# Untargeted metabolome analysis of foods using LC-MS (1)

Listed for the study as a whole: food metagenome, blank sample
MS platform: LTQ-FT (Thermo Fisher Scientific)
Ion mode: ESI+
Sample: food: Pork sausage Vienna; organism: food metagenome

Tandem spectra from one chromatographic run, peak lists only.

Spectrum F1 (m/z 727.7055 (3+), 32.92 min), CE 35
peak_mz <- c(526.3009, 627.8041, 664.6214, 670.5114, 683.7607, 689.6343, 691.0562, 699.8121, 716.3217, 828.6930, 941.2802, 1005.2839, 1033.8262, 1954.6740, 1969.1671, 1984.8835)
ab <- c(4, 3, 8, 32, 9, 100, 5, 3, 5, 55, 58, 78, 31, 10, 12, 13)

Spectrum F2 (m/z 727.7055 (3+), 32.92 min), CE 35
peak_mz <- c(300.9324, 509.6528, 526.4483, 627.8407, 633.6259, 664.3627, 667.0204, 670.5427, 683.7975, 689.4991, 691.1736, 693.0855, 699.4127, 705.2574, 714.7141, 764.0441, 769.0923, 783.2122, 798.9343, 828.4521, 829.1353, 857.8856, 871.0165, 941.0004, 941.6243, 996.3288, 996.9911, 1002.9103, 1005.3715, 1033.7598, 1957.4739, 1969.7775, 1971.3251, 1980.5450, 1981.4012, 1986.4768)
ab <- c(6, 5, 7, 10, 9, 6, 8, 41, 11, 100, 7, 4, 5, 8, 7, 4, 9, 5, 10, 44, 12, 8, 6, 42, 19, 4, 4, 5, 79, 30, 64, 38, 78, 25, 6, 14)

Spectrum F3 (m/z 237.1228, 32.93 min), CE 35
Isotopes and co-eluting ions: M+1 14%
peak_mz <- c(166.0188, 190.9995, 218.9746)
ab <- c(100, 13, 13)

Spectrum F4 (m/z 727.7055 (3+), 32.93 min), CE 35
peak_mz <- c(526.3383, 627.9730, 664.7247, 670.9562, 683.8929, 689.4127, 690.0428, 829.1057, 830.1000, 941.4789, 942.1958, 1005.8349, 1034.0864, 1034.7946, 1914.0409, 1948.5968, 1950.2694)
ab <- c(3, 6, 4, 22, 9, 7, 100, 48, 6, 26, 19, 61, 15, 6, 7, 5, 4)

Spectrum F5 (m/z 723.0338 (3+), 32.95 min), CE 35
peak_mz <- c(622.9664, 623.6232, 660.1426, 666.0491, 679.1340, 685.0488, 686.1925, 821.7539, 822.5936, 934.0742, 934.7482, 998.0463, 998.7736, 1017.8661, 1026.8882, 1027.6354)
ab <- c(4, 4, 6, 24, 8, 100, 4, 33, 4, 24, 27, 39, 56, 4, 21, 3)

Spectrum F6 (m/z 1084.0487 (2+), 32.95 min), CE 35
peak_mz <- c(522.3314, 526.3695, 550.4191, 655.4106, 841.6041, 901.1635, 929.6643, 934.2823, 938.4893, 939.5248, 942.6860, 978.1941, 998.2406, 999.3948, 1000.2885, 1018.2928, 1026.9014, 1035.6746, 1036.5493, 1048.6792, 1132.6212, 1133.7461, 1229.5850, 1230.7156, 1326.6593, 1423.5598, 1512.7850, 1513.8951, 1617.7579, 1618.7767, 1641.8212, 1642.8900, 1816.1766, 1904.8972, 1972.6505, 1994.6642)
ab <- c(11, 16, 44, 13, 13, 20, 23, 20, 27, 17, 12, 13, 66, 12, 97, 13, 100, 32, 13, 12, 31, 13, 45, 14, 23, 25, 68, 48, 54, 69, 65, 48, 55, 14, 15, 23)

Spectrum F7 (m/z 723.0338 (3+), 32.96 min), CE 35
peak_mz <- c(623.0030, 623.7024, 660.0180, 666.0765, 679.1793, 685.1401, 757.3065, 821.8038, 822.7324, 934.3163, 935.1039, 989.6821, 998.3841, 999.2015, 1026.7920, 1027.6775, 1864.4445, 1912.8527)
ab <- c(5, 5, 4, 33, 8, 100, 4, 30, 6, 40, 13, 3, 61, 27, 19, 12, 17, 4)

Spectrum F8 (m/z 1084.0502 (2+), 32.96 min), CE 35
peak_mz <- c(526.3672, 550.2992, 655.4283, 837.1487, 841.7468, 901.3376, 929.5959, 933.9286, 938.6754, 978.0278, 991.7262, 998.0297, 998.9216, 1000.2251, 1026.6680, 1035.7366, 1048.5271, 1132.5999, 1229.5864, 1326.5822, 1344.7200, 1397.9377, 1423.6758, 1512.7338, 1513.7443, 1617.8063, 1618.8213, 1641.8809, 1642.9917, 1903.2279, 1955.8453, 1958.2543, 1962.1229, 1967.4606, 1983.6190, 1998.9138)
ab <- c(14, 36, 11, 11, 11, 17, 22, 10, 31, 10, 9, 56, 11, 100, 72, 27, 9, 28, 36, 11, 12, 10, 27, 67, 20, 86, 16, 73, 15, 10, 13, 19, 9, 11, 9, 11)

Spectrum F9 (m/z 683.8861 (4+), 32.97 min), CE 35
peak_mz <- c(479.5058, 494.7042, 511.8291, 543.5503, 544.3831, 552.6039, 568.0846, 576.3209, 576.9395, 592.2737, 608.8473, 609.5236, 616.8604, 641.3044, 655.5480, 673.8418, 725.1108, 757.4647, 767.3877, 790.0416, 796.8912, 815.5222, 816.3421, 822.0606, 864.0693, 864.7990, 873.5449, 874.3626, 909.4822, 912.4008, 913.1387, 1006.5081, 1086.9390, 1875.0466, 1896.1711, 1936.8669)
ab <- c(5, 4, 13, 5, 21, 4, 5, 10, 21, 12, 12, 5, 12, 23, 19, 12, 37, 18, 8, 24, 5, 10, 8, 12, 9, 10, 100, 4, 3, 4, 4, 4, 5, 4, 4, 5)

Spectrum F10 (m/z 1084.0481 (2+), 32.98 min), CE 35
peak_mz <- c(526.4167, 550.4590, 655.3580, 901.6422, 929.5608, 934.1320, 938.7112, 989.2726, 998.2820, 998.9531, 1000.3215, 1026.6328, 1027.2734, 1035.4775, 1049.1542, 1132.6287, 1229.5823, 1230.9446, 1326.8022, 1423.7313, 1424.9471, 1512.8873, 1513.8654, 1617.6290, 1618.8489, 1619.7533, 1641.8560, 1642.9037, 1874.8436, 1884.9275, 1936.8162, 1959.6952, 1973.3181, 1975.8293, 1982.5364, 1990.4929)
ab <- c(47, 41, 29, 21, 38, 19, 27, 38, 60, 21, 56, 23, 51, 22, 26, 28, 57, 24, 23, 51, 20, 85, 55, 84, 24, 29, 67, 64, 73, 30, 29, 100, 38, 21, 53, 35)

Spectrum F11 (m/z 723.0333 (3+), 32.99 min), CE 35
peak_mz <- c(354.2484, 526.3388, 623.3229, 629.0551, 660.1182, 666.0037, 679.1857, 684.8837, 685.5375, 711.9286, 821.5286, 822.2099, 925.3613, 934.3000, 935.1387, 989.4450, 998.3782, 999.2399, 1018.0837, 1026.5559, 1027.4121, 1935.0613, 1945.4628, 1966.9117, 1989.8435, 1997.2043)
ab <- c(4, 4, 10, 7, 11, 44, 11, 96, 42, 5, 29, 38, 4, 56, 16, 3, 100, 35, 6, 15, 32, 3, 4, 5, 4, 5)

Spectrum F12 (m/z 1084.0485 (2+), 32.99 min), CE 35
peak_mz <- c(522.5032, 526.3064, 550.3419, 655.4059, 841.6261, 887.2191, 901.1879, 929.7971, 934.1105, 938.5566, 942.6051, 998.0959, 998.6973, 1000.1582, 1026.7416, 1035.1829, 1035.7968, 1048.4280, 1132.7402, 1229.7430, 1326.2697, 1327.0009, 1397.7101, 1423.5516, 1512.7776, 1513.9474, 1617.7285, 1618.8198, 1641.8634, 1643.0142, 1781.1090, 1854.3005, 1892.6125, 1950.4700, 1958.8082, 1991.2922)
ab <- c(4, 4, 14, 7, 7, 4, 6, 7, 5, 10, 4, 14, 8, 29, 21, 3, 9, 4, 9, 10, 4, 4, 5, 12, 28, 7, 18, 8, 22, 5, 7, 7, 4, 7, 9, 100)

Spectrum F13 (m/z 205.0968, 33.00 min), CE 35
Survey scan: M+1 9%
peak_mz <- c(188.0303)
ab <- c(100)

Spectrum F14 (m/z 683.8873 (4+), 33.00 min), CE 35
peak_mz <- c(369.5989, 479.6113, 494.8528, 511.8776, 544.1885, 545.0408, 561.3047, 568.4684, 576.7031, 592.4904, 609.0300, 616.8229, 641.2353, 641.8594, 655.3734, 673.5993, 725.1886, 757.7461, 767.1284, 789.5969, 790.2009, 794.5295, 812.5497, 815.5014, 816.3008, 822.0497, 864.1338, 864.8316, 873.5710, 891.7087, 909.5993, 912.7077, 961.3946, 1006.7216, 1863.8577, 1974.8280)
ab <- c(3, 7, 3, 18, 22, 5, 3, 13, 34, 18, 32, 14, 23, 5, 19, 13, 34, 11, 8, 12, 5, 3, 4, 10, 5, 15, 11, 10, 100, 4, 4, 4, 4, 4, 11, 7)

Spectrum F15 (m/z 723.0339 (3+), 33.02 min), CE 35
peak_mz <- c(623.5984, 628.8914, 659.9671, 666.0880, 679.1497, 685.1472, 821.4207, 822.1295, 934.0259, 934.6359, 998.4067, 999.2411, 1026.5472, 1027.2947, 1993.7367)
ab <- c(5, 3, 5, 30, 6, 100, 13, 24, 9, 33, 62, 17, 11, 15, 3)

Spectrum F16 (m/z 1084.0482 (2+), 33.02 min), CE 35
peak_mz <- c(421.7509, 522.5998, 526.3654, 550.3687, 575.1497, 887.9739, 914.6543, 929.7521, 938.7246, 941.4702, 998.3625, 1000.0691, 1000.7373, 1026.9587, 1035.7255, 1229.5676, 1326.9640, 1512.9042, 1618.0255, 1618.8578, 1641.8752, 1902.6101, 1903.4661, 1920.6664, 1943.0707, 1949.5031, 1963.4471, 1966.6111, 1970.7699, 1977.2462, 1980.0924, 1985.2571, 1990.8307, 1992.9633, 1997.3619, 1998.0530)
ab <- c(7, 12, 11, 9, 6, 7, 7, 12, 12, 7, 9, 14, 26, 17, 6, 9, 7, 13, 10, 24, 23, 27, 24, 8, 8, 59, 79, 10, 77, 88, 55, 65, 100, 13, 59, 79)

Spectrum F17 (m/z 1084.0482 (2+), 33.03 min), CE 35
peak_mz <- c(526.3792, 550.3987, 551.5434, 655.4791, 769.5931, 841.3877, 887.7605, 901.1680, 929.6866, 934.0327, 938.6077, 988.9902, 991.2623, 998.1744, 1000.3328, 1017.7415, 1026.7886, 1035.5203, 1048.8270, 1066.7328, 1132.5881, 1229.6400, 1326.6401, 1397.9478, 1423.6664, 1512.9158, 1513.8842, 1520.3832, 1617.6648, 1618.8940, 1641.9510, 1943.4630, 1962.2341, 1987.9032, 1990.6952, 1994.3102)
ab <- c(20, 34, 11, 12, 14, 15, 19, 19, 23, 20, 16, 10, 18, 56, 100, 16, 92, 31, 40, 20, 24, 27, 32, 23, 48, 83, 18, 21, 69, 24, 63, 11, 22, 27, 20, 23)

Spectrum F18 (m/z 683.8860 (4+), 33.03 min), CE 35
peak_mz <- c(495.0427, 511.9045, 544.0748, 544.8693, 568.4711, 576.4196, 577.0438, 592.5551, 608.9323, 640.5674, 641.3893, 655.5280, 673.6104, 724.9592, 725.6998, 757.5120, 767.7103, 789.5644, 790.1874, 794.6436, 812.4494, 815.7751, 822.2951, 854.8351, 864.0002, 864.8499, 873.6389, 909.5935, 912.8792, 1006.7214, 1086.9597, 1875.6173, 1899.0471, 1988.4972, 1991.0907, 1995.9755)
ab <- c(8, 17, 19, 7, 11, 13, 15, 18, 32, 4, 24, 19, 4, 25, 7, 20, 4, 6, 12, 5, 8, 11, 19, 5, 14, 5, 100, 6, 7, 5, 5, 16, 16, 4, 8, 5)

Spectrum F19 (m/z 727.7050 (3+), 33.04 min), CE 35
peak_mz <- c(509.3947, 634.2133, 670.5008, 672.0102, 674.0104, 689.4786, 714.3377, 749.2101, 828.5451, 941.1523, 1005.2339, 1033.4968, 1034.3048, 1809.4420, 1828.2311, 1856.9708, 1867.4181, 1868.2595, 1877.0343, 1918.4008, 1945.0160, 1991.0966, 1997.7468, 1998.5868)
ab <- c(3, 3, 9, 4, 4, 31, 4, 3, 20, 24, 30, 10, 7, 8, 3, 4, 100, 6, 4, 3, 9, 5, 7, 4)

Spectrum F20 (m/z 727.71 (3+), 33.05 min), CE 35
peak_mz <- c(469.9791, 526.3416, 627.6088, 633.1555, 633.7834, 664.5228, 670.5164, 674.3328, 683.6736, 689.5134, 690.9319, 698.9848, 700.9887, 711.1570, 713.8278, 715.8077, 764.4572, 782.4257, 815.7537, 818.4275, 828.4494, 829.0944, 844.1248, 848.3625, 880.1101, 932.2458, 941.0201, 941.6713, 1005.1284, 1033.6516, 1913.8948, 1992.7062, 1994.0533, 1996.9398)
ab <- c(3, 7, 10, 5, 8, 7, 26, 4, 7, 91, 6, 3, 3, 3, 4, 3, 3, 6, 4, 4, 41, 14, 7, 3, 5, 8, 39, 13, 100, 24, 3, 13, 95, 6)

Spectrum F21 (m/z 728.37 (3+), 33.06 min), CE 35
peak_mz <- c(526.3923, 628.0162, 662.0282, 664.6349, 670.6508, 683.7774, 689.7045, 691.1060, 828.7513, 829.6568, 941.3994, 1005.3226, 1006.1456, 1025.2101, 1033.8496, 1034.7275, 1921.0906, 1995.7911)
ab <- c(4, 9, 3, 7, 25, 5, 100, 3, 34, 5, 45, 66, 9, 4, 19, 6, 7, 31)

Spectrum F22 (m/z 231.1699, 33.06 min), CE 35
peak_mz <- c(71.9179, 85.9138, 119.8902, 131.9924, 141.0325, 185.1350, 213.0999, 222.1123)
ab <- c(82, 4, 4, 55, 5, 76, 100, 5)

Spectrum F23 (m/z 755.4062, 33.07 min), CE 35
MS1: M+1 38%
peak_mz <- c(213.2247, 252.0953, 310.1258, 311.2795, 321.1818, 349.2207, 350.1484, 407.2780, 408.2990, 446.2939, 447.3271, 464.4111, 465.2839, 542.5583, 543.5701, 544.3883, 561.3677, 562.3205, 572.9573, 618.5191, 640.4655, 641.4805, 650.7021, 658.4940, 659.4334, 698.6913, 705.4251, 713.0539, 714.7280, 717.3964, 730.4344, 734.7366, 737.6153, 738.4808, 742.1330)
ab <- c(4, 4, 27, 7, 3, 14, 4, 96, 34, 18, 15, 7, 8, 4, 4, 5, 61, 40, 5, 3, 12, 5, 6, 99, 100, 9, 5, 4, 5, 4, 6, 3, 8, 18, 8)

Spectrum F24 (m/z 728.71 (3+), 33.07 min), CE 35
peak_mz <- c(526.3554, 628.0869, 634.7817, 636.3332, 655.5332, 664.8716, 670.6673, 683.8568, 689.7427, 690.4831, 693.7419, 699.7156, 828.5361, 829.3542, 933.0508, 941.3024, 942.1080, 998.8052, 1005.6551, 1006.6188, 1033.4851, 1034.4327, 1800.6677, 1931.5018, 1933.7416, 1953.9698, 1957.4935, 1983.0040, 1988.5510, 1995.1649, 1999.9216)
ab <- c(6, 6, 3, 6, 3, 4, 21, 7, 100, 10, 4, 6, 21, 18, 3, 28, 20, 3, 72, 7, 4, 17, 8, 9, 3, 6, 6, 8, 54, 8, 3)

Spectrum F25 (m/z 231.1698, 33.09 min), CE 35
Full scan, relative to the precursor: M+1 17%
peak_mz <- c(71.9332, 131.9607, 185.1190, 213.0254)
ab <- c(100, 77, 72, 87)

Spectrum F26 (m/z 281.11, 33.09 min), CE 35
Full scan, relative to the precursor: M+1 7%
peak_mz <- c(166.0676, 220.9805, 235.0633, 245.0610, 246.0222, 262.9900)
ab <- c(7, 4, 18, 15, 14, 100)

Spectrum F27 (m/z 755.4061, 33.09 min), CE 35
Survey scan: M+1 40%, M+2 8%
peak_mz <- c(310.1841, 311.1452, 321.1270, 349.2098, 407.3268, 408.3244, 446.3535, 447.4864, 465.5018, 495.6624, 543.4722, 544.4655, 551.9461, 561.3690, 562.3500, 574.1124, 603.2271, 621.7549, 626.7198, 640.8220, 641.6631, 653.5037, 654.6780, 658.3937, 659.4536, 684.2969, 698.5767, 699.5286, 702.4070, 703.4648, 708.9747, 714.2706, 717.5567, 734.2553, 737.3545, 738.5096)
ab <- c(57, 7, 6, 16, 100, 62, 18, 11, 16, 6, 11, 5, 10, 92, 35, 13, 7, 4, 7, 4, 4, 4, 8, 69, 100, 14, 22, 6, 16, 38, 16, 28, 12, 11, 13, 29)

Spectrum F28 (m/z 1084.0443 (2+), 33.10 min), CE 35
peak_mz <- c(526.4676, 550.4142, 901.5312, 934.7063, 938.6901, 978.8333, 998.5634, 1000.4043, 1001.1804, 1027.0469, 1027.7017, 1035.8787, 1036.7201, 1049.0193, 1132.5586, 1229.6239, 1230.5923, 1326.6411, 1423.6979, 1424.7885, 1512.7661, 1513.8446, 1514.8766, 1617.7985, 1618.8156, 1619.8184, 1641.8063, 1642.8062, 1643.7887, 1894.2750, 1934.4012, 1939.4832, 1942.6608, 1950.2297, 1969.0927, 1979.3839)
ab <- c(20, 49, 16, 19, 23, 23, 86, 99, 20, 76, 26, 22, 17, 30, 18, 31, 45, 18, 19, 34, 58, 91, 28, 25, 100, 29, 32, 49, 43, 18, 20, 20, 49, 20, 56, 18)

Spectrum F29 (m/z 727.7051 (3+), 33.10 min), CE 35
peak_mz <- c(526.3618, 621.7276, 627.9355, 633.4437, 649.3157, 655.6420, 662.1555, 670.6913, 683.5893, 689.7489, 698.7168, 716.5012, 764.2988, 783.3860, 828.4675, 829.2047, 931.5202, 941.2785, 942.1370, 1005.3405, 1006.1309, 1033.8762, 1034.5795, 1893.8805, 1913.4257, 1927.1144, 1948.8485, 1978.3005, 1987.3138, 1998.4847)
ab <- c(4, 4, 7, 3, 4, 5, 5, 25, 5, 100, 5, 5, 6, 3, 25, 38, 4, 36, 11, 60, 15, 23, 8, 4, 6, 28, 5, 13, 8, 3)

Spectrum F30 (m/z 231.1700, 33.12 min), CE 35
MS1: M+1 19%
peak_mz <- c(71.8870, 86.0755, 120.0514, 132.0329, 185.1113, 203.1497, 213.0903, 222.2238)
ab <- c(97, 3, 4, 85, 77, 6, 100, 3)

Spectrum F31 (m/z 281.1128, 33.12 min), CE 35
peak_mz <- c(166.0440, 221.1083, 235.0476, 245.0658, 246.1166, 263.0398)
ab <- c(8, 3, 16, 13, 13, 100)

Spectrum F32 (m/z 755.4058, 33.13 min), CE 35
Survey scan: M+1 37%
peak_mz <- c(309.6685, 310.3283, 311.2709, 349.3581, 350.3380, 367.2454, 407.2766, 408.3068, 446.3249, 447.2507, 464.3251, 465.2703, 544.4608, 561.3268, 562.4138, 592.0397, 603.6532, 613.3822, 621.6943, 640.8141, 654.3013, 658.4949, 659.4638, 670.7090, 698.4151, 699.0712, 707.0553, 709.6770, 710.4374, 727.8956, 738.3941, 743.1329, 747.0842)
ab <- c(3, 13, 6, 9, 3, 3, 80, 31, 14, 8, 10, 6, 4, 57, 50, 5, 5, 3, 12, 4, 5, 72, 100, 3, 10, 20, 6, 4, 5, 10, 16, 4, 5)

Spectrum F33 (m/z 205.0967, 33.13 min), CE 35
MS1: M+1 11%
peak_mz <- c(188.9611)
ab <- c(100)

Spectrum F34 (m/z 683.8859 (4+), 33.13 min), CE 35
peak_mz <- c(479.3233, 494.8856, 511.9358, 544.1252, 576.6456, 592.5828, 609.0122, 616.7156, 641.3249, 645.7653, 655.3456, 673.5172, 724.9398, 733.9835, 754.1888, 757.4315, 785.9688, 789.7502, 794.6718, 797.6620, 812.6028, 816.2151, 822.1021, 854.4798, 864.1661, 873.4373, 874.3799, 912.9053, 951.2532, 952.3890, 988.7390, 1867.6951, 1966.4700, 1971.8387, 1982.2133, 1995.5275)
ab <- c(6, 5, 13, 30, 30, 12, 24, 7, 29, 9, 29, 11, 27, 7, 5, 21, 6, 31, 6, 15, 9, 7, 25, 5, 21, 100, 5, 14, 27, 7, 6, 7, 68, 8, 6, 13)

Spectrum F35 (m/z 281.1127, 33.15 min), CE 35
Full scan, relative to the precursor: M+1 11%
peak_mz <- c(165.9990, 221.0596, 235.1388, 245.0536, 246.0531, 262.9820)
ab <- c(7, 3, 21, 18, 12, 100)

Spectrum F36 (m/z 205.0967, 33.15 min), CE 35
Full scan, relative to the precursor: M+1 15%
peak_mz <- c(188.9455)
ab <- c(100)

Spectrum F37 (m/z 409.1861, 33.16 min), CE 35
peak_mz <- c(156.0969, 187.9719, 205.1022, 228.0801, 335.8451, 391.0766, 392.1082, 399.9631, 402.7131)
ab <- c(5, 20, 100, 9, 4, 8, 6, 10, 8)

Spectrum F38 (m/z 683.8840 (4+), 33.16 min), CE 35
peak_mz <- c(446.6035, 479.5684, 494.9778, 511.7572, 512.3917, 544.0208, 544.8404, 576.5601, 592.6108, 601.0160, 609.2875, 617.0398, 640.0771, 641.2692, 655.4924, 673.5176, 674.3736, 725.2504, 757.2382, 767.2146, 789.8250, 798.3084, 812.4684, 815.5663, 816.4866, 822.1940, 864.2292, 873.1111, 873.7324, 891.4863, 909.5875, 913.0200, 961.3770, 1862.9186, 1992.3993, 1995.3405)
ab <- c(6, 7, 7, 15, 11, 42, 6, 33, 20, 6, 30, 20, 7, 27, 39, 11, 5, 38, 19, 13, 20, 8, 14, 13, 15, 17, 18, 11, 100, 6, 8, 12, 5, 5, 75, 5)

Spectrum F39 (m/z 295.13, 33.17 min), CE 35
peak_mz <- c(277.1000)
ab <- c(100)

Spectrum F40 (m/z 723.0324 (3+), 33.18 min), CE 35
peak_mz <- c(354.0982, 567.0502, 615.7663, 623.0545, 659.9877, 665.7655, 666.4759, 669.5866, 679.2155, 684.8837, 685.5811, 686.8392, 780.1868, 821.6924, 925.1679, 933.9577, 934.5656, 935.1841, 949.7855, 991.0098, 996.3071, 998.3105, 999.1956, 1000.1550, 1017.8914, 1026.8356, 1857.1355, 1897.3420, 1933.9200, 1944.5228, 1948.0448, 1965.3182, 1982.4197)
ab <- c(4, 8, 5, 16, 4, 28, 12, 4, 6, 100, 10, 6, 3, 40, 9, 31, 41, 7, 3, 5, 3, 72, 5, 3, 7, 38, 4, 6, 9, 3, 3, 3, 22)
